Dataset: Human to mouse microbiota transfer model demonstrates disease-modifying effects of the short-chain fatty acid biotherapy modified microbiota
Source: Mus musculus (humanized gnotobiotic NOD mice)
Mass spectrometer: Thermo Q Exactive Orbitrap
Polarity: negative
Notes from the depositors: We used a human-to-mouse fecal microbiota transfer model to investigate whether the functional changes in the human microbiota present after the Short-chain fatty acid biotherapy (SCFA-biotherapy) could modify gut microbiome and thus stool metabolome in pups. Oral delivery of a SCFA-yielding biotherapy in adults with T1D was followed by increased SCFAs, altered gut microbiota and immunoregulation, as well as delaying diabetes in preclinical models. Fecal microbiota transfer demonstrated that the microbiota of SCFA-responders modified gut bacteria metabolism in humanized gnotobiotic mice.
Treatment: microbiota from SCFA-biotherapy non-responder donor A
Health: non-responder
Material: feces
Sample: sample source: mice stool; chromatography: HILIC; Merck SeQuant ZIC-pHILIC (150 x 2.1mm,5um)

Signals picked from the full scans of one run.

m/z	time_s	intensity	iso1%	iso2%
163.0248	810	3.0e5	-	-
248.0650	810	2.2e5	-	-
714.4746	810	2.1e5	-	-
418.1468	811	9.7e5	-	-
187.0611	811	5.4e5	-	-
335.0782	811	2.2e5	-	-
345.1418	811	2.0e5	-	-
226.0833	812	7.9e5	-	-
271.1298	812	6.8e5	-	-
306.1056	812	5.3e5	-	-
241.1306	812	3.0e5	-	-
273.1457	813	4.9e5	-	-
195.0080	813	3.9e5	-	-
355.1495	814	5.5e5	-	-
368.1816	814	2.2e5	-	-
276.1280	815	3.7e5	-	-
226.0719	815	6.7e5	-	-
264.1088	815	2.1e5	-	-
185.0124	815	2.1e5	-	-
302.1356	816	2.2e6	17	-
362.1326	816	4.4e5	26	-
217.0173	816	2.9e5	-	-
324.1176	816	2.6e5	-	-
359.0752	816	2.1e5	-	-
213.0879	816	2.0e5	-	-
301.1043	817	1.9e6	14	-
220.0824	817	5.2e5	-	-
294.0085	817	4.0e5	-	-
188.9974	817	2.2e5	-	-
193.0716	818	8.6e5	-	-
363.1666	819	6.5e5	19	-
250.0454	819	4.3e5	-	-
245.0930	819	2.8e5	-	-
360.0507	819	2.6e5	-	-
405.1508	819	2.4e5	-	-
313.0985	820	1.1e6	-	-
228.0366	820	1.1e6	-	-
358.0553	820	6.2e5	-	-
212.0564	822	1.2e6	-	-
174.0407	822	5.6e5	-	-
355.1138	822	3.0e5	-	-
375.1402	822	2.3e5	-	-
288.0818	822	2.1e5	-	-
87.0087	822	2.1e5	-	-
206.0410	822	2.0e5	-	-
272.0891	823	1.2e6	-	-
209.0454	823	5.1e5	-	-
160.0614	823	4.2e5	-	-
368.0375	823	4.1e5	-	-
409.1346	823	3.8e5	-	-
219.0873	823	3.2e5	-	-
154.0183	823	2.9e5	-	-
413.1334	823	2.4e5	-	-
107.0488	823	2.2e5	-	-
212.0671	823	2.0e5	-	-
303.0540	823	2.0e5	-	-
286.1052	824	7.8e5	-	-
238.0831	824	5.2e5	-	-
148.0615	824	3.0e5	-	-
222.0195	825	2.8e5	-	-
205.0352	826	1.2e6	-	-
182.0570	826	4.5e5	-	-
259.0653	826	2.5e5	-	-
250.0826	826	2.4e5	-	-
327.0872	826	2.4e6	-	-
196.0250	826	4.8e5	-	-
459.1722	826	2.3e5	-	-
163.0400	827	5.7e5	22	-
197.0125	827	4.0e5	-	-
249.0187	827	2.4e5	-	-
275.0891	828	4.8e5	-	-
456.1733	828	2.9e5	-	-
239.1148	829	8.9e5	-	-
203.1035	829	4.2e5	-	-
110.9756	829	2.5e5	-	-
186.0518	829	2.5e5	-	-
296.0767	830	9.3e5	-	-
270.1095	834	1.5e6	15	-
327.1156	834	4.0e5	-	-
155.0654	834	3.7e5	-	-
176.0441	834	2.5e5	-	-
292.0909	834	2.4e5	-	-
152.0641	834	2.0e5	-	-
152.0352	835	3.5e5	-	-
343.0611	835	2.1e5	-	-
371.1577	836	3.9e5	-	-
299.1362	837	1.1e6	15	-
230.0127	837	3.4e5	-	-
335.0934	837	2.5e5	-	-
516.1006	837	2.3e5	-	-
258.0614	837	2.0e6	-	-
274.0814	837	2.9e5	-	-
310.0783	837	2.1e5	-	-
224.0676	838	1.0e6	-	-
181.0716	838	8.9e5	-	-
294.0835	838	6.5e5	-	-
242.1145	838	5.5e5	-	-
196.0617	838	4.3e5	-	-
273.9920	838	2.0e5	-	-
223.0248	839	3.2e5	-	-
391.1355	840	2.7e5	-	-
237.0614	841	5.8e5	-	-
176.0563	841	4.7e5	-	-
341.1345	841	4.3e5	-	-
347.1458	841	2.1e5	-	-
234.0187	842	2.3e5	-	-
146.0364	842	2.1e5	-	-
431.1686	842	2.1e5	-	-
255.0706	843	9.3e5	-	-
333.0283	843	8.9e5	16	-
222.0982	843	4.4e5	-	-
277.0564	843	2.7e5	-	-
266.0884	843	2.2e5	-	-
318.0960	844	1.4e6	10	-
126.5298	844	2.5e5	-	-
87.0087	844	2.3e5	-	-
190.0509	844	2.3e5	-	-
146.0607	844	2.1e5	-	-
313.0564	846	3.4e5	-	-
185.0567	847	3.3e5	-	-
306.0916	847	2.8e5	-	-
171.0063	848	4.9e5	-	-
203.0562	848	4.7e5	-	-
261.1091	848	4.0e5	-	-
379.1053	848	2.3e5	-	-
388.1834	848	2.1e5	-	-
245.0664	848	6.9e5	-	-
192.9926	848	2.9e5	-	-
216.0342	848	2.0e5	-	-
264.0542	849	2.8e5	-	-
404.1309	849	2.0e5	-	-
238.0340	849	2.0e5	-	-
251.1399	850	3.9e5	-	-
202.0355	850	2.8e5	-	-
262.0388	850	2.2e5	-	-
295.1296	851	5.9e5	17	-
305.0876	852	2.1e6	-	-
90.9712	852	1.2e6	-	-
281.1256	852	1.1e6	15	-
219.0510	852	8.0e5	-	-
288.1205	852	7.9e5	19	-
335.1461	852	4.0e5	-	-
399.1507	852	2.3e5	-	-
364.1252	853	5.5e5	-	-
311.1226	853	5.0e5	-	-
207.9920	854	7.8e5	-	-
489.3025	854	5.7e5	-	-
329.0301	854	4.3e5	-	-
424.1834	854	3.5e5	-	-
248.0773	855	8.6e5	-	-
314.0862	855	3.7e5	-	-
259.0707	855	2.0e5	-	-
316.1153	856	8.7e5	-	-
157.0141	856	4.9e5	-	-
509.0931	856	4.8e5	-	-
144.0665	857	6.6e5	-	-
392.1938	857	5.2e5	-	-
215.0672	857	3.4e5	-	-
182.9933	857	2.6e5	-	-
487.3052	858	1.6e6	29	-
208.0200	858	5.7e5	-	-
269.1139	858	5.4e5	-	-
490.3052	858	2.1e5	-	-
96.9696	858	1.8e6	-	-
320.0442	858	1.1e6	16	-
98.9667	858	7.5e5	-	-
164.0115	858	3.0e5	-	-
245.0427	858	2.9e5	-	-
146.0300	858	2.6e5	-	-
139.0035	858	2.4e5	-	-
132.8677	858	2.1e5	-	-
377.1677	859	1.2e6	23	10
85.0291	859	5.2e5	-	-
319.1149	859	4.8e5	-	-
293.1000	859	3.2e5	-	-
401.1199	859	3.1e5	-	-
428.1668	859	2.8e5	-	-
250.0386	859	2.4e5	-	-
289.0515	859	2.2e5	-	-
218.0668	860	1.7e6	-	-
202.0720	860	6.4e5	-	-
286.0593	860	4.7e5	-	-
146.0577	860	4.3e5	-	-
230.0281	860	2.7e5	-	-
197.0555	860	2.5e5	-	-
328.0888	861	6.0e5	-	-
315.0830	861	4.4e5	-	-
274.1281	861	4.2e5	-	-
209.0664	861	3.8e5	-	-
244.0142	861	3.5e5	-	-
146.0677	861	3.3e5	-	-
206.0570	862	8.6e5	-	-
89.0241	862	5.8e5	-	-
250.0931	862	4.4e5	-	-
237.0072	862	3.4e5	-	-
357.1415	862	2.5e5	-	-
198.0406	863	3.6e5	-	-
274.1047	864	1.5e6	-	-
90.9712	864	1.2e6	-	-
336.0726	864	2.9e5	-	-
258.0709	865	1.2e6	-	-
196.0539	865	7.8e5	-	-
332.1461	865	4.9e5	-	-
288.0719	865	2.8e5	-	-
464.2146	865	2.6e5	-	-
368.1567	865	2.4e5	-	-
273.0733	865	2.0e5	-	-
87.0085	866	2.8e5	-	-
341.1088	867	1.6e6	15	-
196.0284	867	1.3e6	-	-
256.0939	867	8.6e5	18	-
194.0322	867	5.6e5	-	-
170.0458	867	4.8e5	-	-
107.5219	867	4.8e5	-	-
374.1563	867	2.8e5	-	-
236.0345	867	2.3e5	-	-
190.0357	867	2.0e5	-	-
174.0770	868	4.4e5	-	-
382.1974	868	2.5e5	-	-
362.1089	869	1.1e6	-	-
410.1302	869	2.4e5	-	-
277.1403	869	2.3e5	-	-
315.0715	869	2.6e5	-	-
118.0509	870	1.7e6	-	-
238.0389	870	6.8e5	-	-
173.0454	870	3.8e5	-	-
87.0085	870	3.6e5	-	-
249.0974	870	3.5e5	-	-
123.0613	871	5.4e5	-	-
390.0757	871	4.3e5	-	-
145.0505	871	3.6e5	-	-
311.0993	871	3.3e5	-	-
167.0348	871	2.8e5	-	-
260.0770	872	1.0e6	-	-
267.0292	872	3.9e5	-	-
226.0833	872	3.0e5	-	-
215.1149	872	2.0e5	-	-
311.0557	873	7.2e5	-	-
406.0732	873	2.1e5	-	-
451.1931	873	2.1e5	-	-
165.0191	874	1.8e6	-	-
255.0510	874	1.0e6	12	-
242.0519	874	9.7e5	-	-
146.0572	874	3.5e5	-	-
163.0732	874	2.6e5	-	-
278.0337	874	2.1e5	-	-
155.0349	874	2.0e5	-	-
89.0243	875	2.1e6	5	-
121.0294	875	5.1e5	-	-
149.0453	875	4.6e5	-	-
501.1454	875	3.3e5	-	-
303.0177	875	3.1e5	-	-
164.0716	876	7.6e5	-	-
286.1059	876	5.7e5	-	-
227.0230	876	5.2e5	-	-
130.0620	876	4.3e5	-	-
291.1561	876	3.1e5	-	-
206.0669	876	2.9e5	-	-
416.1192	876	2.7e5	-	-
414.1610	876	2.1e5	-	-
146.0614	877	2.8e5	-	-
425.1673	877	2.6e5	-	-
293.0330	877	2.2e5	-	-
267.1099	877	2.2e5	-	-
314.1356	878	1.9e6	-	-
270.0615	878	1.2e6	-	-
200.0563	878	1.1e6	-	-
367.1045	878	6.9e5	-	-
446.1777	878	3.1e5	-	-
228.0990	878	3.0e5	-	-
363.1120	878	2.0e5	-	-
193.0352	879	2.0e6	-	-
210.0403	879	4.9e5	-	-
253.0565	879	3.2e5	-	-
146.0651	879	2.9e5	-	-
156.0665	879	2.2e5	-	-
258.1093	879	2.0e5	-	-
205.0715	879	6.2e5	-	-
278.0882	879	5.7e5	-	-
394.1730	879	3.6e5	-	-
501.0957	879	3.4e5	58	-
225.0403	879	2.6e5	-	-
345.0978	879	2.3e5	-	-
163.0248	879	2.2e5	-	-
244.0823	881	6.1e5	-	-
309.1089	881	2.6e5	-	-
1003.1937	881	2.2e5	-	-
191.0195	882	1.4e6	9	-
223.1088	882	6.6e5	-	-
186.0513	882	2.5e5	-	-
333.7281	882	2.0e5	74	-
173.0566	883	3.8e5	-	-
316.1340	883	2.5e5	-	-
90.9712	884	1.3e6	-	-
222.9916	884	9.9e5	-	-
204.0510	884	9.3e5	-	-
199.0611	884	4.3e5	-	-
324.0933	884	3.5e5	-	-
257.0778	884	3.5e5	-	-
279.0176	884	2.5e5	-	-
225.0614	884	2.3e5	-	-
614.1922	884	2.2e5	-	-
225.0992	884	2.1e5	-	-
187.1086	885	1.4e6	10	-
202.0832	885	1.0e6	-	-
146.0686	885	3.9e5	-	-
462.1670	885	2.2e5	-	-
315.1307	886	1.8e6	-	-
325.0348	886	3.6e5	-	-
287.0769	887	2.0e6	11	-
88.0402	887	1.5e6	-	-
259.0820	887	1.0e6	-	-
299.0408	887	5.3e5	-	-
276.0723	887	4.9e5	-	-
243.0178	888	4.3e5	-	-
92.0474	888	3.3e5	-	-
153.0555	888	2.7e5	-	-
343.1247	888	2.3e5	-	-
319.0662	888	2.3e5	-	-
271.0572	889	1.5e6	15	-
234.0617	889	1.3e6	-	-
415.1831	889	9.3e5	-	-
249.0506	889	2.8e5	-	-
312.1201	890	3.6e5	-	-
147.0431	890	3.6e5	-	-
245.0776	890	3.5e5	-	-
246.0615	890	1.4e6	-	-
130.0508	890	1.1e6	-	-
182.0458	890	6.5e5	-	-
270.1094	890	6.1e5	-	-
146.0560	890	4.9e5	-	-
329.1099	890	4.0e5	-	-
184.0614	890	3.4e5	-	-
146.0301	890	2.9e5	-	-
190.0718	890	2.5e5	-	-
278.1243	890	2.1e5	-	-
152.0595	891	2.3e6	-	-
232.0459	891	1.5e6	-	-
244.0458	891	1.4e6	-	-
301.0534	891	8.0e5	-	-
228.0513	891	5.1e5	-	-
209.0453	891	3.3e5	-	-
251.0558	891	2.8e5	-	-
330.0989	891	2.5e5	-	-
344.0978	891	2.1e5	-	-
326.1092	892	1.0e6	-	-
202.0032	892	7.7e5	-	-
315.0820	892	5.8e5	-	-
280.0930	892	5.2e5	-	-
307.0516	892	2.9e5	-	-
317.0867	892	2.5e5	-	-
351.0385	892	2.3e5	-	-
346.1129	892	2.0e5	-	-
102.0559	893	1.2e6	-	-
272.1250	893	6.6e5	-	-
300.0486	893	5.7e5	-	-
297.1454	893	3.3e5	-	-
257.1253	893	2.9e5	-	-
169.0310	893	2.8e5	-	-
241.0021	893	2.8e5	-	-
150.0229	894	1.6e6	10	-
184.0015	894	8.5e5	-	-
146.0364	894	5.9e5	-	-
146.0249	894	5.3e5	-	-
356.0983	894	2.8e5	-	-
224.0674	895	1.5e6	-	-
303.0716	895	1.1e6	-	-
348.0919	895	6.3e5	-	-
186.0259	895	5.1e5	-	-
335.1459	895	4.7e5	-	-
300.0847	895	3.6e5	-	-
260.9799	895	2.3e5	-	-
445.1564	895	2.0e5	-	-
146.0337	896	6.8e5	-	-
174.0248	896	2.7e5	-	-
248.0231	896	2.6e5	-	-
310.0575	896	2.2e5	-	-
285.0282	896	2.0e5	-	-
306.0495	897	2.4e6	-	-
435.1130	897	2.8e5	-	-
329.1343	897	2.3e5	-	-
258.9818	897	2.2e5	-	-
332.1108	897	2.0e5	-	-
131.0348	898	1.6e6	8	-
355.1503	898	5.9e5	-	-
430.2296	898	4.7e5	-	-
178.0436	898	4.2e5	-	-
94.0297	898	2.7e5	-	-
90.9712	899	1.3e6	-	-
290.0875	899	6.9e5	-	-
262.0566	899	5.5e5	-	-
464.2144	899	3.3e5	-	-
384.0960	899	3.0e5	-	-
173.0929	900	3.5e5	-	-
280.0487	900	3.0e5	-	-
273.0613	900	1.4e6	-	-
327.0900	900	6.5e5	-	-
196.0613	900	6.1e5	-	-
237.1242	900	3.1e5	-	-
389.1668	900	3.0e5	-	-
